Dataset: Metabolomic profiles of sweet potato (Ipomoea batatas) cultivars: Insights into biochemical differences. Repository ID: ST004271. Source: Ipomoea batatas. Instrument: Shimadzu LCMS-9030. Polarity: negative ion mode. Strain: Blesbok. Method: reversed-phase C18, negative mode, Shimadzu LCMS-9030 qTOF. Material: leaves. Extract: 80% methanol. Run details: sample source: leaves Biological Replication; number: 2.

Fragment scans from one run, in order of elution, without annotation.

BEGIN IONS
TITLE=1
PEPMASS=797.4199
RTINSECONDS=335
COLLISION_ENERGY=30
753.3890 42
779.4118 17
797.4189 100
END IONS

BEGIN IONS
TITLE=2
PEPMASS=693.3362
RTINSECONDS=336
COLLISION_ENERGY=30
397.1377 100
415.1447 91
END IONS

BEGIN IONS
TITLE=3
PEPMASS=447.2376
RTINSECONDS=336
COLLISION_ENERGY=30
161.0235 100
END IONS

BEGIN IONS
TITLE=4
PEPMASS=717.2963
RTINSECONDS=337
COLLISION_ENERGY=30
381.2065 63
555.2635 100
END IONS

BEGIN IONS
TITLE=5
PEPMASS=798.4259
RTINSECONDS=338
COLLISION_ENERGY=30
798.4282 100
END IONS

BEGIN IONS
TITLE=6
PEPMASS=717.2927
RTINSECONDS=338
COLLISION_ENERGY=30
173.0450 42
351.0711 42
381.2067 100
555.2579 87
END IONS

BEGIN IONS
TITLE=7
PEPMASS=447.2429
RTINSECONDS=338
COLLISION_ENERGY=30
160.9058 30
161.0238 100
END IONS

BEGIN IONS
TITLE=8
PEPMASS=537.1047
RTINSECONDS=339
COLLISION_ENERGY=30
375.0692 100
END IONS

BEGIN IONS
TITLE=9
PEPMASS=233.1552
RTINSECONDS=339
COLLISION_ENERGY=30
159.5787 20
233.1533 100
END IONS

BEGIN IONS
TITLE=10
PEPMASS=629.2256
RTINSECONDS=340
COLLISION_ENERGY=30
161.0237 44
449.1661 27
468.1780 100
585.2720 79
END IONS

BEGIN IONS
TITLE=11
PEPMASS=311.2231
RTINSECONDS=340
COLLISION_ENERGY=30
183.0125 100
END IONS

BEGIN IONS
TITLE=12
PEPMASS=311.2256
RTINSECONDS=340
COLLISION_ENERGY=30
183.0114 100
END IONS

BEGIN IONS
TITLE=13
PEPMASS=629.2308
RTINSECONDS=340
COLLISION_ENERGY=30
161.0236 34
468.1765 45
629.2253 100
END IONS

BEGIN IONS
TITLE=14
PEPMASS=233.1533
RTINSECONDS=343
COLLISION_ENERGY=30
233.1561 100
END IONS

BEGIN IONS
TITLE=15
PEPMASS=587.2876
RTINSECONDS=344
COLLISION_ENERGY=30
161.0239 71
587.2876 100
END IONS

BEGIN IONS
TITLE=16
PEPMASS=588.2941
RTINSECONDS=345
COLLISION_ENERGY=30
161.0237 44
162.0281 28
588.2902 100
END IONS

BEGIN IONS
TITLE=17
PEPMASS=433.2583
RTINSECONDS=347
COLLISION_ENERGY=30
145.0290 100
END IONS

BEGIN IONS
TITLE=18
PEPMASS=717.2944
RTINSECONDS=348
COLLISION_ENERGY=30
173.0446 35
381.2064 88
482.8987 22
555.2602 100
END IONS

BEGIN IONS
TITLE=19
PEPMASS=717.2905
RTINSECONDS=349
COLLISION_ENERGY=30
135.7275 23
381.2059 75
555.2621 100
END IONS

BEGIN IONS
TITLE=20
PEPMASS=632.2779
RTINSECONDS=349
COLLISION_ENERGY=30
161.0243 32
588.2880 100
END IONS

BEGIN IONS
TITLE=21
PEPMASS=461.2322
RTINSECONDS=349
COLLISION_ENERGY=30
293.2157 100
END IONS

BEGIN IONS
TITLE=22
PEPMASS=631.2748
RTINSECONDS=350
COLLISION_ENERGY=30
161.0246 50
179.0356 11
210.1336 9
545.2805 9
587.2872 100
END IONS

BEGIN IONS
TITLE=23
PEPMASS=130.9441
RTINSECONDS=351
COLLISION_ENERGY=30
100.9330 100
END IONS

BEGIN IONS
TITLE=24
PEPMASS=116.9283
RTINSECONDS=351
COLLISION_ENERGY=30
100.9262 100
END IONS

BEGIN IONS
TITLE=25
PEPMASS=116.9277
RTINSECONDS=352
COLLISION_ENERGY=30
100.9248 100
END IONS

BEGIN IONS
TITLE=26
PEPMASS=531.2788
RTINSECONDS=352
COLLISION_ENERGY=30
249.1865 100
END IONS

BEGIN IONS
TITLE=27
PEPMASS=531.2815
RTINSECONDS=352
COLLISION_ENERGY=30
249.1874 100
END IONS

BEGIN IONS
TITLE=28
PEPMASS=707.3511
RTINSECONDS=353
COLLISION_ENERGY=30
129.8517 23
263.2036 40
397.1383 100
END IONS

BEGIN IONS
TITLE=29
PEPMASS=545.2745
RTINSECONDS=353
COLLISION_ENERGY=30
161.0238 100
545.2821 78
END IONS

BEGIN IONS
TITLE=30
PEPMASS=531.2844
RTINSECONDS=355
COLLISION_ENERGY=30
249.1853 100
END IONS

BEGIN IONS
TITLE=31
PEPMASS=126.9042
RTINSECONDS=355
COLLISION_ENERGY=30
126.9046 100
END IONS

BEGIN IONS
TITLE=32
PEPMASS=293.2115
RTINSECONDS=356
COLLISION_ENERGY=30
221.1526 100
END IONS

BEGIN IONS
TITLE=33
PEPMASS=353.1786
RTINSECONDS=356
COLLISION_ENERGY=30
183.0118 86
191.0553 87
353.1815 100
END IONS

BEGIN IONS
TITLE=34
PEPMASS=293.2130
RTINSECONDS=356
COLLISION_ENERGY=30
221.1533 100
END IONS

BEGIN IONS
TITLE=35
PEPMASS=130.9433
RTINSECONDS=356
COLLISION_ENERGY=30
100.9325 100
END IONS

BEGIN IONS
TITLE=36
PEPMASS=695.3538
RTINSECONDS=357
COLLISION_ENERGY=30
251.2013 100
397.1349 80
415.1486 43
END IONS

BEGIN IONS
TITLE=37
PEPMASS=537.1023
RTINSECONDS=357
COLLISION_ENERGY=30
375.0726 100
END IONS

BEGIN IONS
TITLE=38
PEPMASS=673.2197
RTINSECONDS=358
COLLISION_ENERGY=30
641.1855 34
673.2187 100
END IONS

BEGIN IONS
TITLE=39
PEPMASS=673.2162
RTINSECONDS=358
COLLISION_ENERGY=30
641.1843 20
673.2137 100
END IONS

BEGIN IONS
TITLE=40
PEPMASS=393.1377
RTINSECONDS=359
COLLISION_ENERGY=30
116.9256 100
END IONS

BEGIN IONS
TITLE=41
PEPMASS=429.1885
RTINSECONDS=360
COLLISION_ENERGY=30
293.2109 100
END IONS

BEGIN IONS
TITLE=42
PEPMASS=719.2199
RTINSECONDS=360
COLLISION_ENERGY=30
275.2015 58
397.1358 78
415.1457 28
673.2158 100
END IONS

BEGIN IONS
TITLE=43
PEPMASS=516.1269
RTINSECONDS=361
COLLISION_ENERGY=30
191.0537 100
238.4032 52
END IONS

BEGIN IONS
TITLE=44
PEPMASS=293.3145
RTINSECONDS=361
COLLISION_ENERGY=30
195.1411 100
223.1305 90
END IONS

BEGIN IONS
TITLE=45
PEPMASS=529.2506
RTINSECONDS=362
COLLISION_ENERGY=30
175.0392 11
429.2318 12
461.2569 100
END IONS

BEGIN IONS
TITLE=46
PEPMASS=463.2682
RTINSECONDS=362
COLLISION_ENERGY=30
161.0249 46
431.2458 100
463.2685 75
END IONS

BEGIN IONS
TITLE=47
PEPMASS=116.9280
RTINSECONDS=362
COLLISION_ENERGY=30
100.9251 100
END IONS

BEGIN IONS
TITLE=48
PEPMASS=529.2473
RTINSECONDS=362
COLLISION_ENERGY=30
175.0422 8
193.0509 6
429.2315 15
461.2557 100
END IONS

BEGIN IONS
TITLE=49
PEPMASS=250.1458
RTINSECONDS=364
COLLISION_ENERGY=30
250.1451 100
END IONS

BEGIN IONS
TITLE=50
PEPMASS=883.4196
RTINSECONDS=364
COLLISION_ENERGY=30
559.1877 100
577.2004 31
837.4112 57
END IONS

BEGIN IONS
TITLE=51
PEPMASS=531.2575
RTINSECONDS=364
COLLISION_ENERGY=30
134.0354 10
461.2537 39
463.2681 100
END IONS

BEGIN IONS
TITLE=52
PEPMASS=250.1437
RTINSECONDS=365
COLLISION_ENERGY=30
234.1139 13
250.1447 100
END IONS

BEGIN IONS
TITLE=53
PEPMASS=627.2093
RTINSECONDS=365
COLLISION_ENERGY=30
551.1954 100
627.2079 95
END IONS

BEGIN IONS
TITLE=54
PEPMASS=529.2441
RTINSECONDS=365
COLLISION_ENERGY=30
383.7643 5
429.2282 18
461.2564 100
END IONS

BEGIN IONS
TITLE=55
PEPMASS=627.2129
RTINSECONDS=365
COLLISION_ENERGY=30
551.1947 77
627.2116 100
END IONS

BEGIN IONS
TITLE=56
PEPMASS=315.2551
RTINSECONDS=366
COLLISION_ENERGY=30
141.1279 100
END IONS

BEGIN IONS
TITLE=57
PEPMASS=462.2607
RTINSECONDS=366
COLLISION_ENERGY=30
134.0345 53
135.0457 84
162.0276 69
176.0435 71
179.0336 54
180.0377 63
430.2264 49
462.2575 100
END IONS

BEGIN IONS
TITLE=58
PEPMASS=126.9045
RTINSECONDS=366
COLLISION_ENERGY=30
126.9044 100
END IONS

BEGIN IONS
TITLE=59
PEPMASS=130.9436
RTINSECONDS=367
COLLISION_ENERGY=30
100.9327 100
END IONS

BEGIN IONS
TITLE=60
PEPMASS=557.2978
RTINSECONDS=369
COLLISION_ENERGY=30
275.2021 100
END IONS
